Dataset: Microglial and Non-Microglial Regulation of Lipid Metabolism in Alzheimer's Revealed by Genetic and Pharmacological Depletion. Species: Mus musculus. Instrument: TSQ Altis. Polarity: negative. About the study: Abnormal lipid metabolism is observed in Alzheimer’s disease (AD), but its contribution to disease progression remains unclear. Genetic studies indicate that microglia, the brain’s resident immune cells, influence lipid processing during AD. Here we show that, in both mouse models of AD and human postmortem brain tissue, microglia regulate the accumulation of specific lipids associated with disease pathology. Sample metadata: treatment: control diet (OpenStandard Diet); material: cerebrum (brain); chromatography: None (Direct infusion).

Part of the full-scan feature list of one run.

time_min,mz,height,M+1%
0.63,762.6,6.5e4,-
0.63,746.4,6.1e4,-
0.63,653.1,5.2e4,-
0.63,779.2,5.0e4,-
0.63,907.1,4.4e4,-
0.63,692.8,4.2e4,-
0.63,961.0,3.7e4,-
0.63,662.1,3.5e4,-
0.63,705.5,3.5e4,-
0.63,970.8,3.5e4,-
0.63,884.8,3.3e4,-
0.63,989.2,3.1e4,-
0.63,958.1,2.9e4,-
0.63,622.5,2.7e4,-
0.63,673.6,2.7e4,-
0.63,628.3,2.2e4,-
0.64,890.5,4.8e4,-
0.64,810.7,4.2e4,-
0.64,713.6,3.2e4,-
0.64,922.2,3.2e4,-
0.64,935.1,2.9e4,82
0.64,624.2,2.8e4,-
0.64,918.3,2.6e4,-
0.65,842.6,4.8e4,-
0.65,788.0,4.7e4,-
0.65,803.2,4.6e4,-
0.65,647.1,4.1e4,-
0.65,615.0,3.9e4,-
0.65,657.6,3.9e4,-
0.65,736.2,3.8e4,-
0.65,865.1,3.6e4,-
0.65,631.4,3.4e4,-
0.65,629.5,3.0e4,-
0.65,945.7,2.9e4,-
0.65,932.0,2.7e4,-
0.65,897.4,2.7e4,-
0.67,834.2,8.4e4,-
0.67,851.1,5.5e4,-
0.67,621.6,4.1e4,-
0.67,742.2,3.8e4,-
0.67,688.1,2.8e4,-
0.67,872.3,2.7e4,-
0.67,933.7,2.5e4,-
0.67,950.0,2.5e4,-
0.68,838.6,6.1e4,-
0.68,874.9,4.8e4,-
0.68,852.8,4.5e4,-
0.68,843.1,4.4e4,-
0.68,855.8,4.2e4,-
0.68,811.9,3.5e4,-
0.68,959.7,3.4e4,-
0.69,837.0,4.8e4,-
0.69,809.2,4.8e4,-
0.69,735.7,4.7e4,-
0.69,964.9,4.6e4,63
0.69,895.3,4.3e4,-
0.69,922.5,4.2e4,-
0.69,619.2,4.1e4,-
0.69,962.1,3.5e4,-
0.69,813.3,3.4e4,-
0.69,985.7,3.3e4,-
0.69,866.0,3.1e4,-
0.71,776.2,5.5e4,-
0.71,725.9,4.3e4,-
0.71,988.6,4.0e4,78
0.71,910.8,4.0e4,-
0.71,840.7,3.8e4,-
0.71,918.9,3.4e4,-
0.71,817.7,3.1e4,-
0.71,991.0,3.0e4,-
0.71,997.7,2.8e4,-
0.71,900.8,2.2e4,-
0.71,797.3,2.2e4,-
0.72,882.2,5.1e4,-
0.72,772.9,4.9e4,-
0.72,777.4,4.6e4,-
0.72,786.6,4.6e4,-
0.72,694.2,4.6e4,-
0.72,799.4,4.1e4,-
0.72,941.5,4.1e4,-
0.72,775.7,3.5e4,-
0.72,733.9,3.5e4,-
0.72,616.2,3.0e4,-
0.72,982.8,2.8e4,-
0.72,937.7,2.6e4,-
0.72,611.7,1.8e4,-
0.73,738.2,6.7e4,-
0.73,906.5,4.8e4,-
0.73,880.1,4.3e4,-
0.73,877.6,4.1e4,-
0.73,832.0,4.0e4,-
0.73,782.6,3.9e4,-
0.73,926.2,3.8e4,-
0.73,940.4,3.8e4,-
0.73,624.7,3.4e4,-
0.73,874.2,3.3e4,-
0.73,967.3,3.3e4,-
0.73,625.9,3.2e4,-
0.73,743.2,3.1e4,-
0.73,919.4,3.0e4,-
